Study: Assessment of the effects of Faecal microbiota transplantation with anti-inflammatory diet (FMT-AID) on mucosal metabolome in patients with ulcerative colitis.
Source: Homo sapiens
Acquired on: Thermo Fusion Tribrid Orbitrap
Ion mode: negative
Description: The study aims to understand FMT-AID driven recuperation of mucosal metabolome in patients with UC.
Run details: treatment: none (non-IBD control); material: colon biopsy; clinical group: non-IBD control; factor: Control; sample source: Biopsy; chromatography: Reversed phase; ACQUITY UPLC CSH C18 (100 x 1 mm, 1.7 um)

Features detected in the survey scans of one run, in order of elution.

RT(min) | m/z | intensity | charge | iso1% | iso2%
1.49 | 460.9983 | 2.4e4 | - | - | -
1.49 | 172.9857 | 1.6e4 | - | - | -
1.49 | 319.0784 | 1.5e4 | - | - | -
1.49 | 245.0069 | 1.5e4 | - | - | -
1.49 | 279.0483 | 1.2e4 | - | - | -
1.49 | 429.9277 | 1.1e4 | - | - | -
1.49 | 276.8844 | 9.7e3 | - | - | -
1.49 | 260.8887 | 9.7e3 | - | - | -
1.49 | 202.9961 | 9.5e3 | - | - | -
1.49 | 301.0211 | 9.4e3 | - | - | -
1.52 | 207.0147 | 4.9e4 | - | - | -
1.52 | 336.8876 | 4.1e4 | - | - | -
1.52 | 322.9254 | 1.5e4 | - | - | -
1.52 | 293.9999 | 1.3e4 | - | - | -
1.52 | 273.9662 | 1.2e4 | - | - | -
1.52 | 342.9877 | 9.8e3 | - | - | -
1.55 | 201.0381 | 7.5e4 | - | - | -
1.55 | 239.9129 | 5.4e4 | - | - | -
1.55 | 89.0260 | 5.3e4 | - | - | -
1.55 | 360.9983 | 5.2e4 | - | - | -
1.55 | 89.0338 | 5.1e4 | - | - | -
1.55 | 231.9677 | 4.3e4 | - | - | -
1.55 | 270.9539 | 3.4e4 | - | - | -
1.55 | 216.9191 | 3.4e4 | - | - | -
1.55 | 274.8874 | 2.9e4 | - | - | -
1.55 | 443.1076 | 2.4e4 | - | - | -
1.55 | 337.8899 | 2.3e4 | - | - | -
1.55 | 126.9049 | 1.6e4 | - | - | -
1.55 | 284.9163 | 1.3e4 | - | - | -
1.55 | 613.1408 | 1.1e4 | - | - | -
1.58 | 157.0118 | 1.3e5 | - | - | -
1.58 | 164.9570 | 1.2e5 | - | - | -
1.58 | 218.9824 | 6.8e4 | - | - | -
1.58 | 233.9470 | 5.0e4 | - | - | -
1.58 | 261.0730 | 3.2e4 | - | - | -
1.58 | 96.9716 | 3.0e4 | - | - | -
1.58 | 181.9472 | 2.3e4 | - | - | -
1.58 | 208.9739 | 1.6e4 | - | - | -
1.58 | 114.0195 | 1.6e4 | - | - | -
1.58 | 169.8994 | 1.5e4 | - | - | -
1.58 | 233.0781 | 1.3e4 | - | - | -
1.58 | 236.8876 | 9.2e3 | - | - | -
1.61 | 226.9276 | 3.0e4 | - | - | -
1.61 | 337.0779 | 2.8e4 | - | - | -
1.61 | 96.9722 | 1.4e4 | - | - | -
1.61 | 156.0301 | 9.3e3 | - | - | -
1.64 | 300.0257 | 8.1e4 | - | - | -
1.64 | 346.0560 | 4.2e4 | - | - | -
1.64 | 241.8922 | 3.4e4 | - | - | -
1.64 | 230.1147 | 2.4e4 | - | - | -
1.64 | 155.0098 | 1.9e4 | - | - | -
1.64 | 366.9318 | 1.7e4 | - | - | -
1.64 | 135.0341 | 1.6e4 | - | - | -
1.64 | 196.0615 | 1.5e4 | - | - | -
1.64 | 383.1146 | 1.5e4 | - | - | -
1.64 | 189.0212 | 1.2e4 | - | - | -
1.64 | 312.9490 | 1.2e4 | - | - | -
1.64 | 361.9959 | 1.2e4 | - | - | -
1.64 | 208.9171 | 1.1e4 | - | - | -
1.64 | 258.8924 | 9.1e3 | - | - | -
1.67 | 248.0542 | 1.1e5 | 1 | 9 | -
1.67 | 238.0254 | 8.2e4 | - | - | -
1.67 | 160.9354 | 7.2e4 | - | - | -
1.67 | 383.1227 | 4.7e4 | - | - | -
1.67 | 217.0831 | 4.6e4 | - | - | -
1.67 | 187.1088 | 4.5e4 | - | - | -
1.67 | 266.9465 | 3.2e4 | - | - | -
1.67 | 244.0941 | 3.0e4 | - | - | -
1.67 | 284.0308 | 2.9e4 | - | - | -
1.67 | 240.0224 | 2.7e4 | - | - | -
1.67 | 340.9083 | 2.5e4 | - | - | -
1.67 | 342.9054 | 2.3e4 | - | - | -
1.67 | 310.0247 | 2.1e4 | - | - | -
1.67 | 370.9947 | 2.0e4 | - | - | -
1.67 | 159.9391 | 2.0e4 | - | - | -
1.67 | 324.9891 | 1.9e4 | - | - | -
1.67 | 311.0380 | 1.6e4 | - | - | -
1.67 | 299.9959 | 1.5e4 | - | - | -
1.67 | 314.9604 | 1.4e4 | - | - | -
1.67 | 264.9888 | 1.4e4 | - | - | -
1.67 | 230.0168 | 1.4e4 | - | - | -
1.67 | 263.8525 | 1.3e4 | - | - | -
1.67 | 166.0131 | 1.2e4 | - | - | -
1.67 | 342.1197 | 1.1e4 | - | - | -
1.67 | 286.9802 | 9.7e3 | - | - | -
1.67 | 161.9356 | 9.4e3 | - | - | -
1.70 | 346.1258 | 5.9e4 | - | - | -
1.70 | 258.1825 | 2.5e4 | - | - | -
1.70 | 185.0568 | 2.0e4 | - | - | -
1.70 | 224.9799 | 1.9e4 | - | - | -
1.70 | 234.9566 | 1.5e4 | - | - | -
1.70 | 210.9327 | 1.5e4 | - | - | -
1.70 | 254.9904 | 1.4e4 | - | - | -
1.70 | 294.1592 | 1.2e4 | - | - | -
1.70 | 197.0316 | 1.2e4 | - | - | -
1.70 | 80.9664 | 9.2e3 | - | - | -
1.73 | 138.9332 | 6.9e4 | - | - | -
1.73 | 265.8511 | 3.7e4 | - | - | -
1.73 | 179.8419 | 2.6e4 | - | - | -
1.73 | 148.9621 | 2.0e4 | - | - | -
1.73 | 275.8799 | 2.0e4 | - | - | -
1.73 | 261.8134 | 1.6e4 | - | - | -
1.73 | 233.8778 | 1.2e4 | - | - | -
1.73 | 184.8787 | 1.1e4 | - | - | -
1.73 | 184.9386 | 9.9e3 | - | - | -
1.73 | 124.9815 | 8.9e3 | - | - | -
1.76 | 225.8974 | 9.0e4 | - | - | -
1.76 | 225.8459 | 8.3e4 | - | - | -
1.76 | 227.8944 | 3.0e4 | - | - | -
1.76 | 267.8482 | 2.8e4 | - | - | -
1.76 | 217.0134 | 2.4e4 | - | - | -
1.76 | 211.8309 | 2.0e4 | - | - | -
1.76 | 135.0135 | 1.9e4 | - | - | -
1.76 | 256.0941 | 1.7e4 | - | - | -
1.76 | 244.1305 | 1.6e4 | - | - | -
1.76 | 200.9038 | 1.5e4 | - | - | -
1.76 | 222.8299 | 1.5e4 | - | - | -
1.76 | 271.0063 | 1.4e4 | - | - | -
1.76 | 373.2094 | 1.3e4 | - | - | -
1.76 | 213.8734 | 8.9e3 | - | - | -
1.76 | 181.9175 | 8.9e3 | - | - | -
1.79 | 217.8656 | 8.1e4 | - | - | -
1.79 | 136.0282 | 6.0e4 | - | - | -
1.79 | 125.8731 | 5.4e4 | - | - | -
1.79 | 192.9900 | 4.7e4 | - | - | -
1.79 | 203.0187 | 4.6e4 | - | - | -
1.79 | 197.9024 | 4.4e4 | - | - | -
1.79 | 181.0367 | 4.0e4 | - | - | -
1.79 | 92.0252 | 3.4e4 | - | - | -
1.79 | 119.9469 | 3.4e4 | - | - | -
1.79 | 203.1038 | 2.4e4 | - | - | -
1.79 | 140.9303 | 2.0e4 | - | - | -
1.79 | 260.9775 | 1.9e4 | - | - | -
1.79 | 296.9540 | 9.1e3 | - | - | -
1.79 | 227.8430 | 9.1e3 | - | - | -
1.82 | 286.9254 | 5.9e4 | - | - | -
1.82 | 288.9225 | 5.7e4 | - | - | -
1.82 | 250.9487 | 4.4e4 | - | - | -
1.82 | 127.8701 | 3.8e4 | - | - | -
1.82 | 135.9019 | 2.7e4 | - | - | -
1.82 | 252.9458 | 2.7e4 | - | - | -
1.82 | 91.0130 | 2.3e4 | - | - | -
1.82 | 135.0481 | 2.0e4 | - | - | -
1.82 | 197.8384 | 1.7e4 | - | - | -
1.82 | 194.9870 | 1.7e4 | - | - | -
1.82 | 310.0968 | 1.6e4 | - | - | -
1.82 | 277.7701 | 1.6e4 | - | - | -
1.82 | 231.1352 | 1.5e4 | - | - | -
1.82 | 279.7672 | 1.5e4 | - | - | -
1.82 | 195.8410 | 1.4e4 | - | - | -
1.82 | 188.9076 | 1.2e4 | - | - | -
1.82 | 199.7995 | 1.1e4 | - | - | -
1.85 | 173.0932 | 9.1e4 | - | - | -
1.85 | 94.9249 | 8.7e4 | - | - | -
1.85 | 196.8114 | 6.7e4 | 1 | 12 | -
1.85 | 156.8955 | 4.5e4 | - | - | -
1.85 | 163.8469 | 4.3e4 | - | - | -
1.85 | 177.8448 | 3.9e4 | - | - | -
1.85 | 264.0740 | 3.8e4 | - | - | -
1.85 | 203.7991 | 3.4e4 | - | - | -
1.85 | 203.8444 | 3.2e4 | - | - | -
1.85 | 195.8057 | 2.1e4 | - | - | -
1.85 | 290.9195 | 1.8e4 | - | - | -
1.85 | 152.8836 | 1.7e4 | - | - | -
1.85 | 181.8374 | 1.6e4 | - | - | -
1.85 | 150.8866 | 1.6e4 | - | - | -
1.85 | 156.9158 | 1.1e4 | - | - | -
1.85 | 164.8394 | 1.1e4 | - | - | -
1.85 | 121.9439 | 1.1e4 | - | - | -
1.85 | 146.8667 | 9.6e3 | - | - | -
1.85 | 158.8928 | 9.4e3 | - | - | -
1.85 | 144.8696 | 8.8e3 | - | - | -
1.85 | 201.8706 | 8.7e3 | - | - | -
1.88 | 154.8984 | 7.2e4 | - | - | -
1.88 | 161.8498 | 4.3e4 | - | - | -
1.88 | 154.9187 | 3.3e4 | - | - | -
1.88 | 174.8871 | 2.5e4 | - | - | -
1.88 | 210.0173 | 2.3e4 | - | - | -
1.88 | 96.9220 | 1.9e4 | - | - | -
1.88 | 231.9995 | 1.5e4 | - | - | -
1.88 | 162.8424 | 1.1e4 | - | - | -
1.88 | 257.9606 | 1.0e4 | - | - | -
1.88 | 264.1373 | 9.0e3 | - | - | -
1.88 | 137.8989 | 8.7e3 | - | - | -
1.91 | 290.8741 | 1.2e5 | - | - | -
1.91 | 164.0120 | 7.4e4 | - | - | -
1.91 | 226.0123 | 6.5e4 | - | - | -
1.91 | 166.9243 | 4.7e4 | - | - | -
1.91 | 247.9646 | 3.0e4 | - | - | -
1.91 | 166.0090 | 2.5e4 | - | - | -
1.91 | 257.9935 | 2.4e4 | - | - | -
1.91 | 247.9943 | 2.4e4 | - | - | -
1.91 | 252.9003 | 2.3e4 | - | - | -
1.91 | 128.0379 | 2.1e4 | - | - | -
1.91 | 128.0189 | 2.0e4 | - | - | -
1.91 | 254.8974 | 1.5e4 | - | - | -
1.91 | 262.9291 | 1.3e4 | - | - | -
1.91 | 247.9849 | 1.2e4 | - | - | -
1.91 | 222.8860 | 1.1e4 | - | - | -
1.91 | 199.8735 | 1.0e4 | - | - | -
1.91 | 237.9358 | 1.0e4 | - | - | -
1.91 | 241.7934 | 9.6e3 | - | - | -
1.91 | 243.9528 | 9.0e3 | - | - | -
1.91 | 100.0039 | 8.8e3 | - | - | -
1.94 | 160.0615 | 1.2e5 | - | - | -
1.94 | 292.8711 | 4.3e4 | - | - | -
1.94 | 217.1195 | 3.6e4 | - | - | -
1.94 | 197.8038 | 2.2e4 | - | - | -
1.94 | 257.0781 | 1.4e4 | - | - | -
1.94 | 199.8995 | 1.4e4 | - | - | -
1.94 | 279.0600 | 1.4e4 | - | - | -
1.94 | 170.8708 | 1.3e4 | - | - | -
1.94 | 249.9617 | 1.3e4 | - | - | -
1.94 | 129.0323 | 1.1e4 | - | - | -
1.94 | 386.0864 | 1.0e4 | - | - | -
1.94 | 227.9607 | 9.9e3 | - | - | -
1.96 | 220.8554 | 7.5e4 | - | - | -
1.96 | 196.0228 | 6.8e4 | - | - | -
1.96 | 288.1204 | 5.2e4 | - | - | -
1.96 | 91.0131 | 2.7e4 | - | - | -
1.96 | 133.0505 | 2.4e4 | - | - | -
1.96 | 128.0382 | 2.1e4 | - | - | -
1.96 | 89.0335 | 1.9e4 | - | - | -
1.96 | 219.8565 | 1.8e4 | - | - | -
1.96 | 272.9580 | 1.3e4 | - | - | -
1.96 | 165.8439 | 1.1e4 | - | - | -
1.96 | 74.0246 | 8.9e3 | - | - | -
1.99 | 259.8164 | 1.2e5 | - | - | -
1.99 | 222.8114 | 5.9e4 | - | - | -
1.99 | 275.8453 | 5.1e4 | - | - | -
1.99 | 277.8424 | 4.7e4 | - | - | -
1.99 | 185.8751 | 4.2e4 | - | - | -
1.99 | 219.8455 | 4.0e4 | - | - | -
1.99 | 104.9537 | 3.7e4 | - | - | -
1.99 | 231.8809 | 2.3e4 | - | - | -
1.99 | 256.8221 | 2.3e4 | - | - | -
1.99 | 244.8582 | 2.3e4 | - | - | -
1.99 | 253.8270 | 2.2e4 | - | - | -
1.99 | 187.8722 | 2.2e4 | - | - | -
1.99 | 258.8192 | 2.1e4 | - | - | -
1.99 | 230.8432 | 2.0e4 | - | - | -
1.99 | 229.8744 | 1.7e4 | - | - | -
1.99 | 189.8710 | 1.6e4 | - | - | -
1.99 | 219.8626 | 1.4e4 | - | - | -
1.99 | 229.8820 | 1.1e4 | - | - | -
1.99 | 176.8749 | 9.3e3 | - | - | -
1.99 | 348.0183 | 8.8e3 | - | - | -
1.99 | 315.8336 | 8.7e3 | - | - | -
2.02 | 102.9567 | 1.1e5 | - | - | -
2.02 | 164.8361 | 4.0e4 | - | - | -
2.02 | 205.0653 | 3.4e4 | - | - | -
2.02 | 228.8461 | 3.1e4 | - | - | -
2.02 | 277.8610 | 2.8e4 | - | - | -
2.02 | 278.8286 | 2.8e4 | - | - | -
2.02 | 279.8581 | 2.6e4 | - | - | -
2.02 | 299.8293 | 2.1e4 | - | - | -
2.02 | 280.8256 | 2.0e4 | - | - | -
2.02 | 232.9148 | 1.9e4 | - | - | -
2.02 | 187.8737 | 1.8e4 | - | - | -
2.02 | 301.8263 | 1.7e4 | - | - | -
2.02 | 263.8524 | 1.7e4 | - | - | -
2.02 | 405.9010 | 1.4e4 | - | - | -
2.02 | 241.8831 | 1.2e4 | - | - | -
2.05 | 245.1144 | 7.3e4 | - | - | -
2.05 | 290.9290 | 5.2e4 | - | - | -
2.05 | 292.9261 | 4.3e4 | - | - | -
2.05 | 244.0464 | 2.2e4 | - | - | -
2.05 | 254.9524 | 1.9e4 | - | - | -
2.05 | 294.9231 | 1.6e4 | - | - | -
2.05 | 367.9274 | 1.3e4 | - | - | -
2.05 | 304.1516 | 1.3e4 | - | - | -
2.05 | 140.9938 | 1.1e4 | - | - | -
2.05 | 256.9494 | 1.1e4 | - | - | -
2.05 | 163.8973 | 9.4e3 | - | - | -
2.05 | 340.9083 | 9.2e3 | - | - | -
2.08 | 136.8916 | 6.3e4 | - | - | -
2.08 | 172.9623 | 5.8e4 | - | - | -
2.08 | 264.9811 | 2.9e4 | - | - | -
2.08 | 174.9779 | 2.8e4 | - | - | -
2.08 | 135.8947 | 2.7e4 | - | - | -
2.08 | 150.9803 | 1.9e4 | - | - | -
2.08 | 221.0780 | 1.5e4 | - | - | -
2.08 | 258.1461 | 1.4e4 | - | - | -
2.08 | 271.0575 | 1.3e4 | - | - | -
2.08 | 170.8332 | 1.3e4 | - | - | -
2.08 | 211.0492 | 1.3e4 | - | - | -
2.08 | 187.0724 | 1.3e4 | - | - | -
2.08 | 234.9330 | 1.2e4 | - | - | -
2.08 | 266.9783 | 1.0e4 | - | - | -
2.08 | 174.9641 | 9.6e3 | - | - | -
2.08 | 175.0438 | 9.5e3 | - | - | -
2.11 | 242.0072 | 6.2e4 | - | - | -
2.11 | 187.0029 | 3.7e4 | - | - | -
2.11 | 90.9938 | 3.4e4 | - | - | -
2.11 | 237.9946 | 2.5e4 | - | - | -
2.11 | 151.0459 | 1.4e4 | - | - | -
2.11 | 188.9999 | 1.3e4 | - | - | -
2.11 | 174.9594 | 1.3e4 | - | - | -
2.11 | 306.0128 | 1.3e4 | - | - | -
2.11 | 214.9962 | 1.2e4 | - | - | -
2.11 | 240.0224 | 1.1e4 | - | - | -
2.11 | 175.0724 | 8.9e3 | - | - | -
2.14 | 208.9849 | 4.4e4 | - | - | -
2.14 | 212.9807 | 3.1e4 | - | - | -
2.14 | 231.0148 | 2.7e4 | - | - | -
2.14 | 214.9290 | 1.3e4 | - | - | -
2.14 | 206.9888 | 1.2e4 | - | - | -
2.14 | 302.1360 | 1.1e4 | - | - | -
2.14 | 199.9813 | 1.1e4 | - | - | -
2.14 | 326.9812 | 9.3e3 | - | - | -
2.17 | 71.0137 | 1.1e5 | - | - | -
2.17 | 73.0293 | 1.0e5 | - | - | -
2.17 | 185.0067 | 3.9e4 | - | - | -
2.17 | 126.0307 | 2.3e4 | - | - | -
2.17 | 117.0168 | 1.4e4 | - | - | -
2.17 | 216.9446 | 1.2e4 | - | - | -
2.17 | 117.0223 | 1.2e4 | - | - | -
2.17 | 255.0124 | 1.1e4 | - | - | -
2.17 | 261.9419 | 9.6e3 | - | - | -
2.17 | 252.9968 | 9.2e3 | - | - | -
2.17 | 117.0334 | 9.0e3 | - | - | -
2.17 | 305.9318 | 8.9e3 | - | - | -
2.17 | 201.9970 | 8.8e3 | - | - | -
2.20 | 244.9617 | 4.1e4 | - | - | -
2.20 | 269.0529 | 3.2e4 | - | - | -
2.20 | 151.0060 | 2.8e4 | - | - | -
2.20 | 161.0091 | 2.7e4 | - | - | -
2.20 | 90.9942 | 2.6e4 | - | - | -
2.20 | 200.9718 | 2.1e4 | - | - | -
2.20 | 250.9787 | 1.9e4 | - | - | -
2.20 | 267.0252 | 1.7e4 | - | - | -
2.20 | 291.0349 | 1.7e4 | - | - | -
2.20 | 286.1886 | 1.3e4 | - | - | -
2.20 | 210.9819 | 1.3e4 | - | - | -
2.20 | 145.0142 | 1.3e4 | - | - | -
2.20 | 373.2095 | 1.2e4 | - | - | -
2.20 | 234.9626 | 1.1e4 | - | - | -
2.20 | 152.0351 | 1.1e4 | - | - | -
2.20 | 115.0060 | 9.6e3 | - | - | -
2.20 | 150.0182 | 8.8e3 | - | - | -
2.23 | 188.0564 | 1.2e5 | 1 | 8 | -
2.23 | 247.0937 | 1.1e5 | 1 | 12 | -
2.23 | 151.0291 | 3.8e4 | - | - | -
2.23 | 267.0373 | 3.4e4 | - | - | -
2.23 | 264.1372 | 2.3e4 | - | - | -
2.23 | 238.9129 | 1.4e4 | - | - | -
2.23 | 351.0713 | 1.2e4 | - | - | -
2.23 | 91.0079 | 1.1e4 | - | - | -
2.26 | 152.0231 | 1.1e5 | - | - | -
2.26 | 303.0597 | 6.7e4 | - | - | -
2.26 | 249.0032 | 6.4e4 | - | - | -
2.26 | 250.9515 | 6.1e4 | - | - | -
2.26 | 280.9842 | 5.2e4 | - | - | -
2.26 | 289.0193 | 3.8e4 | - | - | -
2.26 | 325.0434 | 3.5e4 | - | - | -
2.26 | 108.0202 | 3.5e4 | - | - | -
2.26 | 204.0337 | 2.6e4 | - | - | -
2.26 | 287.0012 | 2.5e4 | - | - | -
2.26 | 270.9757 | 2.5e4 | - | - | -
2.26 | 270.9852 | 2.1e4 | - | - | -
2.26 | 196.9853 | 1.4e4 | - | - | -
2.26 | 248.9937 | 1.4e4 | - | - | -
2.26 | 290.9442 | 8.9e3 | - | - | -
2.29 | 395.0958 | 1.2e5 | 1 | 15 | -
2.29 | 280.0690 | 3.0e4 | - | - | -
2.29 | 151.0305 | 2.5e4 | - | - | -
2.29 | 236.0040 | 2.2e4 | - | - | -
2.29 | 312.9492 | 1.2e4 | - | - | -
2.29 | 348.9717 | 9.9e3 | - | - | -
2.32 | 231.1351 | 2.5e4 | - | - | -
2.32 | 275.0887 | 2.0e4 | - | - | -
2.32 | 288.1566 | 1.4e4 | - | - | -
2.32 | 196.0615 | 1.4e4 | - | - | -
2.32 | 197.0317 | 1.3e4 | - | - | -
2.32 | 89.0153 | 1.2e4 | - | - | -
2.32 | 276.0134 | 8.9e3 | - | - | -
2.32 | 322.9887 | 8.7e3 | - | - | -
2.35 | 91.0132 | 3.5e4 | - | - | -
2.35 | 443.1074 | 2.0e4 | - | - | -
2.35 | 413.0867 | 1.5e4 | - | - | -
2.35 | 478.0656 | 1.4e4 | - | - | -
2.35 | 405.1046 | 1.1e4 | - | - | -
2.35 | 270.0361 | 9.5e3 | - | - | -
2.38 | 316.0415 | 6.7e4 | 1 | 12 | -
2.38 | 310.0247 | 6.7e4 | 1 | 12 | -
2.38 | 173.5383 | 3.7e4 | - | - | -
2.38 | 231.0987 | 2.2e4 | - | - | -
2.38 | 324.9889 | 2.1e4 | - | - | -
2.38 | 541.1732 | 1.8e4 | - | - | -
2.38 | 451.1101 | 1.3e4 | - | - | -
2.38 | 410.0783 | 1.3e4 | - | - | -
2.38 | 384.0291 | 1.3e4 | - | - | -
2.38 | 445.0934 | 1.1e4 | - | - | -
2.38 | 300.0161 | 9.7e3 | - | - | -
2.38 | 244.1303 | 9.3e3 | - | - | -
2.38 | 123.9463 | 8.8e3 | - | - | -
2.41 | 456.0839 | 3.8e4 | 1 | 20 | -
2.41 | 300.0256 | 3.4e4 | - | - | -
2.41 | 175.0247 | 3.3e4 | - | - | -
2.41 | 378.0121 | 2.6e4 | - | - | -
